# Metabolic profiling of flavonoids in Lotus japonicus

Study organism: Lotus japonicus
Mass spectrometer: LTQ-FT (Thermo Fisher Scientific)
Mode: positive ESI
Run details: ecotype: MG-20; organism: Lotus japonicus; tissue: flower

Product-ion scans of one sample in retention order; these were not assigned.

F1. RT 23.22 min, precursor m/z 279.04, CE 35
144.95:197 162.39:60 163.08:379 180.05:896 234.82:182 261.55:222 262.16:999 263.27:86

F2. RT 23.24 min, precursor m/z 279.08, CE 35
145.07:170 162.92:407 180.01:874 234.89:120 262.00:999 263.11:83

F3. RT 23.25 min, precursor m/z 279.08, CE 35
145.16:114 162.41:62 163.04:331 179.99:776 234.89:133 262.02:999 263.21:95

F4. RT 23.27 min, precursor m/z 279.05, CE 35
145.04:177 162.87:373 180.15:771 234.76:137 262.12:999 263.17:108

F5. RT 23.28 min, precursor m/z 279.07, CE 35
145.11:185 162.94:460 180.04:942 234.91:177 261.59:273 262.21:999 263.24:101

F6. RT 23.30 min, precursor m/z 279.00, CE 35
144.98:167 162.88:342 180.07:776 181.10:41 234.84:142 262.05:999 263.18:79

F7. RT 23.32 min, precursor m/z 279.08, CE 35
145.01:143 162.84:376 180.03:851 181.07:41 234.87:137 262.02:999 263.11:95

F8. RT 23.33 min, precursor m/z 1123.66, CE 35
994.57:61 995.57:51 1065.61:999 1066.64:647 1067.75:204 1105.60:247 1106.62:157 1107.79:62

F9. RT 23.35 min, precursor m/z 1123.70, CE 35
994.55:71 995.60:48 1065.62:999 1066.66:603 1067.65:195 1105.62:223 1106.67:152 1107.74:53

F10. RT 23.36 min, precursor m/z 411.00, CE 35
232.21:42 281.10:43 294.95:416 394.03:999

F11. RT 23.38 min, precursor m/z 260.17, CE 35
97.97:999 99.07:41 242.13:332

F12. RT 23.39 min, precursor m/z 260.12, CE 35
98.01:999 99.11:48 242.10:331 243.21:41

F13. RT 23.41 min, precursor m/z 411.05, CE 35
232.13:55 294.93:542 393.42:149 394.07:999

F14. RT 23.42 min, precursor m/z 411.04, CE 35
232.09:43 294.95:444 394.11:999

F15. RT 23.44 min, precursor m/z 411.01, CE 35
232.18:48 294.95:487 394.08:999

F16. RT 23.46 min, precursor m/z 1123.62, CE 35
994.51:73 995.55:43 1065.62:999 1066.65:584 1067.77:146 1105.67:214 1106.66:149 1107.78:48

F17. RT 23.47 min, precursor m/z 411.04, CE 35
232.13:53 281.13:41 295.00:506 394.08:999

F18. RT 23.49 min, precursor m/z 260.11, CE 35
98.00:999 99.10:56 140.09:40 242.13:348 243.16:52

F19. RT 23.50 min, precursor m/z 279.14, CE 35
145.09:194 162.87:521 180.12:955 234.82:137 261.53:267 262.15:999 263.17:147

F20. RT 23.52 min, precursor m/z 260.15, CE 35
97.99:999 99.11:61 242.09:354 243.09:54

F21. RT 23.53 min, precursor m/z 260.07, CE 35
97.99:999 99.05:50 140.16:42 242.13:350 243.16:40

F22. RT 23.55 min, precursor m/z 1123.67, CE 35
994.62:70 995.65:44 1065.65:999 1066.64:551 1067.66:164 1105.69:192 1106.69:154 1107.69:55

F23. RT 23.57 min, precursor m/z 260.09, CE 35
98.04:999 99.09:61 242.17:335

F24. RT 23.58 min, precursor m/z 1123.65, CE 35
994.58:85 1037.68:48 1065.58:999 1066.59:601 1067.55:199 1105.63:265 1106.64:154 1107.79:49

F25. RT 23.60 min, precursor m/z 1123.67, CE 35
994.60:73 995.62:42 1065.66:999 1066.63:668 1067.69:224 1095.66:43 1105.62:233 1106.66:161 1107.79:60

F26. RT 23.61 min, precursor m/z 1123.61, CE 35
994.60:68 1065.61:999 1066.67:575 1067.75:152 1105.65:235 1106.66:135 1107.65:45

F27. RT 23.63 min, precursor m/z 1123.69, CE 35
994.58:74 995.55:59 1065.61:999 1066.66:621 1067.72:187 1105.69:245 1106.66:132 1107.63:46

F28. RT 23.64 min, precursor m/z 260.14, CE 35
97.97:999 99.02:58 242.07:330

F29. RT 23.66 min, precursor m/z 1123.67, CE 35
994.64:88 1037.66:42 1065.61:999 1066.65:564 1067.67:157 1105.64:213 1106.67:141 1107.71:55

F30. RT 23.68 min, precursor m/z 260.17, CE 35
98.05:999 99.12:54 242.14:340 243.20:48

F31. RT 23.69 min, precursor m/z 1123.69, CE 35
994.58:63 995.56:53 1065.61:999 1066.62:657 1067.76:184 1105.64:247 1106.67:145 1107.66:50

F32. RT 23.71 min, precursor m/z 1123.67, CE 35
994.67:87 995.70:49 1065.66:999 1066.66:593 1067.76:194 1105.71:219 1106.70:139 1107.75:55

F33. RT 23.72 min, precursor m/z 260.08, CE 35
97.99:999 99.09:54 242.10:336

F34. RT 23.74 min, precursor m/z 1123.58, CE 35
994.54:75 995.55:57 1065.66:999 1066.68:585 1067.73:199 1095.71:43 1105.67:249 1106.70:168 1107.85:55

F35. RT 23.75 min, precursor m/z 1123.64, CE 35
994.64:58 995.63:44 1065.63:999 1066.64:623 1067.63:193 1105.62:220 1106.64:145 1107.71:66

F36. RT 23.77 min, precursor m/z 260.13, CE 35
97.96:999 99.04:56 242.08:327 243.20:49

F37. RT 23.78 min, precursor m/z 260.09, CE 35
98.00:999 99.04:54 242.12:329

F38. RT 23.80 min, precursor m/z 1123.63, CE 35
994.53:55 1065.64:999 1066.70:648 1067.67:181 1105.71:222 1106.69:171 1107.71:45

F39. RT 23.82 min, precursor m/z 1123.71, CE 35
994.61:66 1065.56:999 1066.59:594 1067.63:187 1095.57:40 1105.61:249 1106.69:159 1107.77:44

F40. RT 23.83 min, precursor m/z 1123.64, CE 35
994.61:77 995.63:42 1065.63:999 1066.64:621 1067.69:171 1105.63:242 1106.63:160 1107.70:45

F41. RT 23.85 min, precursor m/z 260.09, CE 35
97.99:999 99.02:57 140.01:44 242.11:335 243.19:45

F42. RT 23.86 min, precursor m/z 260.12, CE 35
97.96:999 99.01:58 140.10:40 242.08:332 243.21:46

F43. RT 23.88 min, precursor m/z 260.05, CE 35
97.99:999 99.07:61 242.10:355 243.16:43

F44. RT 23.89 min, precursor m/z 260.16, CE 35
97.98:999 99.06:45 242.12:332 243.11:49

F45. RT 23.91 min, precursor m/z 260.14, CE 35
98.02:999 99.00:52 242.11:296 243.18:44

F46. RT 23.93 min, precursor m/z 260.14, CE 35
98.01:999 99.03:43 242.09:308

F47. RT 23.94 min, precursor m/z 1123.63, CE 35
994.61:74 1065.61:999 1066.62:685 1067.63:181 1105.65:274 1106.69:167 1107.66:55

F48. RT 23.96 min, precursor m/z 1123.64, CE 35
994.59:72 995.59:44 1065.63:999 1066.65:588 1067.65:189 1095.69:44 1105.61:228 1106.67:147 1107.77:46

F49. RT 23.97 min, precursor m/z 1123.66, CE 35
994.66:71 995.64:45 1065.58:999 1066.63:624 1067.78:184 1105.60:226 1106.63:156 1107.71:41

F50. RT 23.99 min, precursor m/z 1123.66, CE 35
994.55:74 995.64:41 1065.62:999 1066.64:598 1067.62:202 1105.61:245 1106.68:157 1107.83:51

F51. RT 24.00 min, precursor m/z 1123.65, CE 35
994.65:72 995.62:46 1037.72:44 1065.57:999 1066.60:571 1067.63:214 1105.60:236 1106.71:151 1107.73:43

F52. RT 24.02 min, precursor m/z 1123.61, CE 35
994.66:80 1065.65:999 1066.64:574 1067.61:176 1095.63:48 1105.72:233 1106.64:162 1107.70:53

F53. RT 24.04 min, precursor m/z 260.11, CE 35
97.97:999 99.11:53 242.13:320

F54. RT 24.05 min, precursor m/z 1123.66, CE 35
994.57:73 995.63:44 1065.62:999 1066.59:632 1067.61:220 1095.60:42 1105.69:297 1106.72:177 1107.75:53

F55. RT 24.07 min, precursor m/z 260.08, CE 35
97.94:999 99.04:44 242.11:298 243.15:46

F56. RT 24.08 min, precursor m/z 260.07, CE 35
98.00:999 99.02:58 242.12:357 243.15:56

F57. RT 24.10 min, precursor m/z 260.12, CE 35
97.98:999 99.10:47 242.16:332 243.29:46

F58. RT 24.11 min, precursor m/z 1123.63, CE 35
994.55:72 995.66:47 1037.76:41 1065.59:999 1066.61:607 1067.70:180 1105.67:231 1106.65:130 1107.84:48

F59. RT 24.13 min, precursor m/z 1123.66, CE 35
994.68:79 995.62:43 1065.59:999 1066.67:619 1067.67:166 1105.65:239 1106.66:143 1107.68:71

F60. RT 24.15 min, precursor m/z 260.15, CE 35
97.98:999 98.98:56 140.03:46 242.16:324 243.15:41

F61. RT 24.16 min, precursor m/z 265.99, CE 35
249.05:999

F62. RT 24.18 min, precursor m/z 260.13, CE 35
97.96:999 98.97:49 242.13:349 243.24:47

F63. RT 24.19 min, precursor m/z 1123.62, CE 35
994.57:62 995.58:43 1065.63:999 1066.65:605 1067.62:174 1105.66:233 1106.66:141 1107.74:46

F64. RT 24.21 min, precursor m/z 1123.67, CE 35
994.57:77 995.59:40 1065.64:999 1066.63:558 1067.73:198 1105.65:235 1106.64:154 1107.77:48

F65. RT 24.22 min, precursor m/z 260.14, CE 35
97.98:999 99.13:58 140.11:45 242.10:333 243.21:47

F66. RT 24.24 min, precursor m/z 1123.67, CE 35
994.53:78 1065.63:999 1066.64:644 1067.62:181 1105.63:223 1106.69:168

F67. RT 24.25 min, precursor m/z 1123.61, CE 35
994.59:81 995.60:41 1065.63:999 1066.65:619 1067.64:176 1105.68:241 1106.63:152 1107.73:41

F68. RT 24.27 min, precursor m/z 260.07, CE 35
97.95:999 99.02:48 242.12:308

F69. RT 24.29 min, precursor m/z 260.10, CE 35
98.00:999 99.02:49 140.07:43 242.11:410 243.28:40

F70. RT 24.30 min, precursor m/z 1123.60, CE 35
994.56:58 1065.62:999 1066.63:496 1067.73:142 1105.68:235 1106.64:155

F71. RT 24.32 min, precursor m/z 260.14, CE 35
97.96:999 98.97:54 242.09:329 243.23:46

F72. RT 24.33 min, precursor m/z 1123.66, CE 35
994.54:79 995.53:58 1065.64:999 1066.65:621 1067.63:179 1105.64:230 1106.70:172 1107.73:47

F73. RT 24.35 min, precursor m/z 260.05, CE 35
97.95:999 98.98:62 242.14:317 243.26:49

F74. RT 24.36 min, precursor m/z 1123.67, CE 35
994.66:86 995.64:42 1065.62:999 1066.64:677 1067.71:194 1105.64:251 1106.68:143 1107.72:60

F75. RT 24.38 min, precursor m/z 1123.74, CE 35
994.53:60 995.47:50 1065.59:999 1066.63:686 1067.71:190 1105.61:229 1106.67:184

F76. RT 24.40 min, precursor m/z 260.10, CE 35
97.98:999 98.98:45 242.06:331 243.22:49

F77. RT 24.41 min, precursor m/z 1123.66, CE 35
994.58:77 995.61:50 1037.62:41 1065.60:999 1066.58:617 1067.71:162 1095.63:41 1105.66:219 1106.62:146

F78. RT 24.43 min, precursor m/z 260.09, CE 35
97.98:999 99.08:62 140.08:44 242.18:322 243.18:61

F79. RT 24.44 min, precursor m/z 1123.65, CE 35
994.63:72 1065.66:999 1066.64:553 1067.60:160 1105.69:207 1106.66:141 1107.66:43

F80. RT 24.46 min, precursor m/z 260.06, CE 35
98.01:999 99.09:57 242.10:296 243.12:52

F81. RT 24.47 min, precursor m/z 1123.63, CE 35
994.58:55 995.64:44 1037.72:46 1065.65:999 1066.68:674 1067.65:178 1105.61:237 1106.65:153

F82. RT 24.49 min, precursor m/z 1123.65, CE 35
994.60:75 995.61:46 1065.68:999 1066.66:617 1067.66:188 1105.70:235 1106.70:152 1107.81:43

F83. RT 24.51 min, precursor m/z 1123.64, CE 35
994.61:63 1065.60:999 1066.59:625 1067.63:204 1105.63:248 1106.66:165 1107.71:48

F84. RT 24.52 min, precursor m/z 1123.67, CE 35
994.65:87 995.59:46 1065.66:999 1066.65:620 1067.70:209 1095.54:47 1105.68:206 1106.64:164 1107.75:54

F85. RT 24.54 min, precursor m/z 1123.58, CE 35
994.64:77 995.58:41 1065.67:999 1066.68:576 1067.72:181 1105.68:195 1106.70:146 1107.69:40

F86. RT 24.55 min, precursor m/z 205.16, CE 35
188.04:999 188.99:117

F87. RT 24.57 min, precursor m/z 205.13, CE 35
188.04:999 189.02:108

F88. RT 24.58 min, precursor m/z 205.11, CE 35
188.08:999 189.14:106

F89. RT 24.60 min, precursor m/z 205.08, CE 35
188.05:999 188.99:116

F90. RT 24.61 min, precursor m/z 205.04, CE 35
188.04:999 189.06:109

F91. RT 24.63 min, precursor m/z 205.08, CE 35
188.05:999 189.08:100
